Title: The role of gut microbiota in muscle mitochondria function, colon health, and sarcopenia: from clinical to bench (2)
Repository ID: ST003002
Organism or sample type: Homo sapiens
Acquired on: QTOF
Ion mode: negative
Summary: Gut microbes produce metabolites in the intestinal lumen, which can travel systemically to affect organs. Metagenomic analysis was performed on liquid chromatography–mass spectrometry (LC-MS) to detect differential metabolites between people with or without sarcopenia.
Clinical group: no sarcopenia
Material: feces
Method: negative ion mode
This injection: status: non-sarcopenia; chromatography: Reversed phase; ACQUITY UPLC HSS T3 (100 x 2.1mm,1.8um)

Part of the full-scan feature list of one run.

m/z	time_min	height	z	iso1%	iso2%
113.061	2.88	4.9e2	-	-	-
201.026	2.88	3.0e2	-	-	-
504.176	2.90	4.4e2	-	-	-
157.051	2.90	4.1e2	-	-	-
299.149	2.91	6.8e2	-	-	-
344.181	2.91	3.8e2	-	-	-
130.943	2.91	2.9e2	-	-	-
955.967	2.91	2.6e2	-	-	-
167.882	2.92	2.7e2	-	-	-
166.834	2.92	2.3e2	-	-	-
260.104	2.96	7.3e2	-	-	-
473.165	2.96	7.1e2	-	-	-
211.061	2.96	5.1e2	-	-	-
514.892	2.96	2.6e2	-	-	-
409.111	2.96	6.6e2	-	-	-
382.091	2.96	6.0e2	-	-	-
186.856	2.97	3.6e2	-	-	-
113.989	2.97	3.5e2	-	-	-
157.863	2.97	3.1e2	-	-	-
227.904	2.97	2.7e2	-	-	-
194.956	2.99	3.4e2	-	-	-
243.171	3.00	4.0e2	-	-	-
201.026	3.00	3.3e2	-	-	-
203.833	3.01	3.7e2	-	-	-
299.863	3.02	5.9e2	-	-	-
222.077	3.03	6.1e2	-	-	-
297.866	3.03	5.7e2	-	-	-
389.153	3.03	4.8e2	-	-	-
341.071	3.03	4.6e2	-	-	-
241.041	3.04	9.1e2	-	-	-
165.056	3.04	8.1e2	-	-	-
347.917	3.04	6.7e2	-	-	-
265.084	3.04	6.5e2	-	-	-
82.071	3.04	5.7e2	-	-	-
266.995	3.04	5.4e2	-	-	-
204.031	3.04	5.2e2	-	-	-
344.182	3.05	5.9e2	-	-	-
119.037	3.06	3.5e2	-	-	-
955.968	3.06	2.9e2	-	-	-
363.119	3.06	1.0e3	-	-	-
338.893	3.06	4.8e2	-	-	-
303.900	3.06	4.8e2	-	-	-
501.269	3.07	1.1e3	-	-	-
121.029	3.07	8.0e2	-	-	-
137.061	3.07	7.1e2	-	-	-
97.066	3.07	5.7e2	-	-	-
115.077	3.07	5.5e2	-	-	-
321.908	3.07	4.6e2	-	-	-
169.049	3.08	4.0e2	-	-	-
166.834	3.08	2.9e2	-	-	-
220.847	3.08	2.8e2	-	-	-
178.087	3.11	3.1e2	-	-	-
107.051	3.11	1.0e3	-	-	-
311.881	3.11	9.6e2	-	-	-
313.878	3.11	7.4e2	-	-	-
97.960	3.11	3.2e2	-	-	-
232.975	3.11	3.2e2	-	-	-
201.025	3.11	3.1e2	-	-	-
255.936	3.12	4.5e2	-	-	-
189.858	3.12	3.8e2	-	-	-
283.264	3.13	3.0e2	-	-	-
167.909	3.13	2.6e2	-	-	-
273.007	3.15	5.1e2	-	-	-
168.914	3.16	2.7e2	-	-	-
501.270	3.16	7.7e2	-	-	-
243.898	3.16	6.6e2	-	-	-
172.098	3.16	4.7e2	-	-	-
839.188	3.16	4.4e2	-	-	-
375.130	3.16	4.3e2	-	-	-
210.900	3.16	3.5e2	-	-	-
194.956	3.16	3.2e2	-	-	-
983.990	3.17	3.1e2	-	-	-
220.061	3.19	4.2e2	-	-	-
145.862	3.19	3.9e2	-	-	-
268.954	3.20	3.0e2	-	-	-
255.232	3.21	2.6e2	-	-	-
625.176	3.22	4.9e2	-	-	-
266.995	3.23	1.0e3	-	-	-
121.067	3.23	5.5e2	-	-	-
195.770	3.23	5.0e2	-	-	-
198.808	3.23	2.8e2	-	-	-
165.020	3.24	5.0e2	-	-	-
955.968	3.24	2.5e2	-	-	-
405.119	3.25	8.8e2	-	-	-
343.129	3.25	8.4e2	-	-	-
571.347	3.25	8.0e2	-	-	-
370.147	3.25	6.6e2	-	-	-
428.076	3.25	5.2e2	-	-	-
367.173	3.26	5.8e2	-	-	-
333.133	3.26	4.1e2	-	-	-
167.035	3.26	3.3e2	-	-	-
305.069	3.27	9.4e2	-	-	-
227.129	3.28	8.2e2	-	-	-
187.098	3.28	4.2e2	-	-	-
181.839	3.31	3.9e2	-	-	-
217.861	3.31	3.3e2	-	-	-
184.884	3.31	5.1e2	-	-	-
185.082	3.31	3.4e2	-	-	-
129.056	3.32	2.5e2	-	-	-
593.148	3.33	3.3e2	-	-	-
97.961	3.33	3.3e2	-	-	-
393.892	3.33	2.9e2	-	-	-
173.013	3.33	2.9e2	-	-	-
93.035	3.34	8.2e2	-	-	-
108.046	3.34	7.4e2	-	-	-
150.056	3.34	4.8e2	-	-	-
177.020	3.34	3.0e2	-	-	-
291.988	3.34	2.8e2	-	-	-
301.165	3.35	6.2e2	-	-	-
194.956	3.35	3.9e2	-	-	-
277.155	3.35	3.8e2	-	-	-
201.025	3.35	3.1e2	-	-	-
253.108	3.36	4.6e2	-	-	-
216.909	3.36	2.8e2	-	-	-
377.135	3.37	9.8e2	-	-	-
223.846	3.38	7.4e2	-	-	-
245.895	3.38	4.3e2	-	-	-
221.045	3.39	5.2e2	-	-	-
299.149	3.40	4.4e2	-	-	-
192.958	3.42	9.8e2	-	-	-
239.060	3.42	9.4e2	-	-	-
254.949	3.42	4.2e2	-	-	-
232.975	3.42	3.3e2	-	-	-
807.210	3.43	5.0e2	-	-	-
771.233	3.43	4.4e2	-	-	-
189.858	3.44	3.8e2	-	-	-
553.236	3.45	8.6e2	-	-	-
85.066	3.45	4.7e2	-	-	-
591.209	3.45	5.9e2	-	-	-
173.082	3.45	3.7e2	-	-	-
206.082	3.48	7.3e2	-	-	-
217.864	3.48	3.3e2	-	-	-
247.119	3.49	4.8e2	-	-	-
220.847	3.49	3.2e2	-	-	-
172.098	3.50	6.8e2	-	-	-
358.197	3.50	4.2e2	-	-	-
129.056	3.50	2.7e2	-	-	-
166.866	3.51	4.1e2	-	-	-
185.875	3.51	4.1e2	-	-	-
983.991	3.51	3.3e2	-	-	-
393.893	3.51	3.0e2	-	-	-
113.989	3.51	2.8e2	-	-	-
144.045	3.52	8.7e2	-	-	-
285.929	3.52	7.2e2	-	-	-
232.058	3.52	5.6e2	-	-	-
159.102	3.52	3.0e2	-	-	-
269.952	3.53	6.0e2	-	-	-
243.124	3.53	5.0e2	-	-	-
321.905	3.53	4.5e2	-	-	-
217.851	3.53	4.2e2	-	-	-
131.038	3.53	3.8e2	-	-	-
224.826	3.54	6.3e2	-	-	-
287.925	3.55	5.6e2	-	-	-
127.077	3.55	4.9e2	-	-	-
201.025	3.55	3.4e2	-	-	-
354.174	3.55	6.2e2	-	-	-
225.113	3.55	5.7e2	-	-	-
171.066	3.55	5.4e2	-	-	-
649.248	3.57	7.8e2	-	-	-
626.134	3.58	7.5e2	-	-	-
661.107	3.58	5.8e2	-	-	-
220.847	3.59	3.8e2	-	-	-
489.213	3.60	3.5e2	-	-	-
119.037	3.61	4.4e2	-	-	-
285.171	3.62	4.6e2	-	-	-
271.948	3.62	4.2e2	-	-	-
121.029	3.63	1.1e3	-	-	-
217.108	3.63	1.0e3	-	-	-
595.165	3.63	7.6e2	-	-	-
189.858	3.64	3.5e2	-	-	-
113.989	3.64	3.2e2	-	-	-
146.025	3.65	9.8e2	-	-	-
323.044	3.65	7.2e2	-	-	-
323.901	3.65	7.0e2	-	-	-
328.993	3.65	6.0e2	-	-	-
225.012	3.65	4.8e2	-	-	-
360.990	3.65	4.8e2	-	-	-
257.139	3.65	3.0e2	-	-	-
121.066	3.66	9.4e2	-	-	-
307.930	3.66	7.6e2	-	-	-
290.928	3.66	6.7e2	-	-	-
429.085	3.66	5.4e2	-	-	-
107.051	3.66	5.4e2	-	-	-
387.905	3.66	5.3e2	-	-	-
301.975	3.66	5.1e2	-	-	-
309.927	3.66	5.1e2	-	-	-
300.971	3.66	4.2e2	-	-	-
280.004	3.66	4.0e2	-	-	-
356.020	3.66	3.4e2	-	-	-
457.979	3.67	9.5e2	-	-	-
321.145	3.67	9.1e2	-	-	-
330.134	3.67	7.7e2	-	-	-
135.045	3.67	6.2e2	-	-	-
432.060	3.67	5.6e2	-	-	-
187.037	3.67	5.4e2	-	-	-
292.925	3.67	4.1e2	-	-	-
467.032	3.67	3.8e2	-	-	-
333.132	3.67	3.8e2	-	-	-
257.082	3.67	3.4e2	-	-	-
312.124	3.67	3.4e2	-	-	-
393.129	3.67	3.2e2	-	-	-
351.938	3.67	3.2e2	-	-	-
351.084	3.67	3.2e2	-	-	-
331.975	3.67	2.8e2	-	-	-
385.908	3.68	7.9e2	-	-	-
352.916	3.68	5.6e2	-	-	-
263.024	3.68	3.6e2	-	-	-
915.273	3.69	8.7e2	-	-	-
299.000	3.69	4.5e2	-	-	-
410.090	3.69	3.5e2	-	-	-
577.155	3.70	7.2e2	-	-	-
349.941	3.70	6.2e2	-	-	-
540.302	3.70	4.2e2	-	-	-
241.107	3.70	3.2e2	-	-	-
119.037	3.71	4.3e2	-	-	-
89.007	3.71	2.8e2	-	-	-
287.925	3.72	4.3e2	-	-	-
165.912	3.73	4.7e2	-	-	-
1036.994	3.74	2.6e2	-	-	-
99.082	3.75	7.0e2	-	-	-
197.903	3.75	6.0e2	-	-	-
328.118	3.75	5.2e2	-	-	-
983.990	3.75	3.4e2	-	-	-
269.952	3.75	6.5e2	-	-	-
183.103	3.75	5.1e2	-	-	-
187.098	3.75	2.3e2	-	-	-
206.082	3.76	9.3e2	-	-	-
164.035	3.77	4.8e2	-	-	-
271.948	3.77	3.5e2	-	-	-
577.154	3.78	5.1e2	-	-	-
377.171	3.79	6.6e2	-	-	-
203.832	3.79	4.8e2	-	-	-
220.847	3.79	3.6e2	-	-	-
209.949	3.80	9.9e2	-	-	-
269.913	3.80	2.8e2	-	-	-
217.862	3.80	2.7e2	-	-	-
203.887	3.80	4.3e2	-	-	-
181.938	3.80	3.4e2	-	-	-
198.907	3.81	5.7e2	-	-	-
119.947	3.81	4.8e2	-	-	-
194.956	3.81	3.5e2	-	-	-
141.017	3.82	9.3e2	-	-	-
145.862	3.82	3.4e2	-	-	-
185.875	3.82	3.1e2	-	-	-
213.113	3.83	4.1e2	-	-	-
201.025	3.83	3.2e2	-	-	-
201.889	3.84	7.3e2	-	-	-
201.835	3.85	8.3e2	-	-	-
222.952	3.85	8.6e2	-	-	-
59.015	3.85	7.2e2	-	-	-
218.086	3.85	4.2e2	-	-	-
195.066	3.86	1.0e3	-	-	-
157.087	3.86	9.3e2	-	-	-
199.098	3.86	5.9e2	-	-	-
166.866	3.86	4.0e2	-	-	-
181.938	3.86	2.4e2	-	-	-
223.845	3.87	7.8e2	-	-	-
243.898	3.87	6.5e2	-	-	-
203.129	3.87	3.9e2	-	-	-
983.990	3.87	2.9e2	-	-	-
97.961	3.87	2.8e2	-	-	-
192.958	3.88	9.7e2	-	-	-
195.933	3.88	7.7e2	-	-	-
219.124	3.88	3.2e2	-	-	-
186.114	3.89	6.2e2	-	-	-
256.821	3.89	3.1e2	-	-	-
258.819	3.89	2.6e2	-	-	-
708.184	3.90	4.6e2	-	-	-
350.160	3.90	9.2e2	-	-	-
187.098	3.90	3.3e2	-	-	-
247.058	3.91	1.1e3	-	-	-
263.024	3.91	6.0e2	-	-	-
254.949	3.91	4.8e2	-	-	-
387.905	3.91	3.7e2	-	-	-
185.082	3.91	3.6e2	-	-	-
238.981	3.92	6.8e2	-	-	-
301.974	3.92	6.3e2	-	-	-
113.989	3.92	3.1e2	-	-	-
405.041	3.93	8.6e2	-	-	-
292.925	3.93	6.1e2	-	-	-
354.913	3.93	5.3e2	-	-	-
198.808	3.93	4.1e2	-	-	-
289.920	3.93	3.2e2	-	-	-
483.001	3.93	2.8e2	-	-	-
313.016	3.93	2.6e2	-	-	-
467.032	3.94	1.1e3	-	-	-
92.027	3.94	1.1e3	-	-	-
290.928	3.94	9.8e2	-	-	-
716.154	3.94	8.3e2	-	-	-
392.097	3.94	6.7e2	-	-	-
158.847	3.94	6.4e2	-	-	-
586.067	3.94	6.2e2	-	-	-
193.815	3.94	6.1e2	-	-	-
351.084	3.94	6.0e2	-	-	-
225.011	3.94	5.8e2	-	-	-
300.971	3.94	4.6e2	-	-	-
148.040	3.94	3.9e2	-	-	-
610.111	3.94	3.7e2	-	-	-
91.056	3.94	3.4e2	-	-	-
166.833	3.94	3.3e2	-	-	-
563.139	3.94	2.9e2	-	-	-
323.901	3.94	1.1e3	-	-	-
386.045	3.94	1.1e3	-	-	-
147.046	3.94	8.2e2	-	-	-
93.035	3.94	6.6e2	-	-	-
519.149	3.94	5.4e2	-	-	-
327.087	3.94	4.8e2	-	-	-
372.879	3.94	4.7e2	-	-	-
285.113	3.94	3.8e2	-	-	-
489.013	3.94	3.1e2	-	-	-
370.881	3.95	5.8e2	-	-	-
283.097	3.95	5.0e2	-	-	-
453.986	3.95	2.2e2	-	-	-
767.217	3.96	5.6e2	-	-	-
429.086	3.96	5.0e2	-	-	-
322.133	3.97	8.8e2	-	-	-
323.044	3.97	5.2e2	-	-	-
637.128	3.97	4.2e2	-	-	-
664.147	3.97	4.0e2	-	-	-
740.012	3.98	1.1e3	1	36	102
385.907	3.98	6.3e2	-	-	-
704.034	3.98	6.2e2	-	-	-
744.006	3.98	3.6e2	-	-	-
349.941	3.99	6.5e2	-	-	-
487.196	3.99	6.0e2	-	-	-
446.998	3.99	4.5e2	-	-	-
668.056	3.99	4.4e2	-	-	-
317.113	3.99	7.5e2	-	-	-
215.129	3.99	5.7e2	-	-	-
706.033	3.99	4.3e2	-	-	-
241.048	4.00	9.1e2	-	-	-
214.030	4.00	7.4e2	-	-	-
276.020	4.00	6.3e2	-	-	-
320.906	4.00	6.1e2	-	-	-
317.035	4.00	4.7e2	-	-	-
376.923	4.00	3.7e2	-	-	-
238.074	4.01	9.2e2	-	-	-
192.958	4.01	6.1e2	-	-	-
314.060	4.01	5.6e2	-	-	-
298.946	4.01	4.3e2	-	-	-
194.928	4.02	7.9e2	-	-	-
201.834	4.02	7.4e2	-	-	-
197.903	4.02	5.2e2	-	-	-
220.846	4.02	3.9e2	-	-	-
198.907	4.02	3.8e2	-	-	-
217.851	4.02	3.2e2	-	-	-
141.017	4.03	6.8e2	-	-	-
392.098	4.03	4.7e2	-	-	-
193.051	4.03	4.4e2	-	-	-
243.897	4.03	4.4e2	-	-	-
170.884	4.03	4.2e2	-	-	-
359.086	4.04	7.0e2	-	-	-
222.952	4.04	6.9e2	-	-	-
201.888	4.04	4.3e2	-	-	-
393.892	4.04	3.5e2	-	-	-
386.105	4.04	9.6e2	-	-	-
195.067	4.04	7.1e2	-	-	-
195.933	4.04	5.6e2	-	-	-
361.083	4.04	4.5e2	-	-	-
485.275	4.04	3.2e2	-	-	-
256.822	4.04	3.0e2	-	-	-
240.051	4.05	5.3e2	-	-	-
97.961	4.05	3.0e2	-	-	-
190.051	4.06	1.1e3	-	-	-
127.871	4.06	9.9e2	-	-	-
241.107	4.06	6.4e2	-	-	-
398.123	4.06	6.2e2	-	-	-
382.899	4.06	4.7e2	-	-	-
187.098	4.06	3.6e2	-	-	-
514.892	4.06	2.8e2	-	-	-
236.056	4.07	1.1e3	-	-	-
437.098	4.07	1.1e3	-	-	-
132.046	4.07	9.9e2	-	-	-
363.097	4.07	9.5e2	-	-	-
218.046	4.07	8.9e2	-	-	-
405.108	4.07	8.8e2	-	-	-
347.102	4.07	6.5e2	-	-	-
234.041	4.07	6.0e2	-	-	-
256.037	4.07	6.0e2	-	-	-
324.015	4.07	5.8e2	-	-	-
328.042	4.07	5.7e2	-	-	-
375.097	4.07	5.4e2	-	-	-
262.025	4.07	5.1e2	-	-	-
160.041	4.07	4.8e2	-	-	-
286.069	4.07	4.7e2	-	-	-
203.046	4.07	4.6e2	-	-	-
468.103	4.07	4.4e2	-	-	-
435.082	4.07	3.8e2	-	-	-
146.026	4.07	3.4e2	-	-	-
202.051	4.07	3.4e2	-	-	-
394.105	4.07	3.1e2	-	-	-
407.124	4.08	9.3e2	-	-	-
289.043	4.08	7.8e2	-	-	-
142.066	4.08	7.6e2	-	-	-
409.139	4.08	6.4e2	-	-	-
365.113	4.08	6.2e2	-	-	-
439.113	4.08	6.0e2	-	-	-
380.902	4.08	4.5e2	-	-	-
129.055	4.08	4.5e2	-	-	-
176.034	4.08	3.1e2	-	-	-
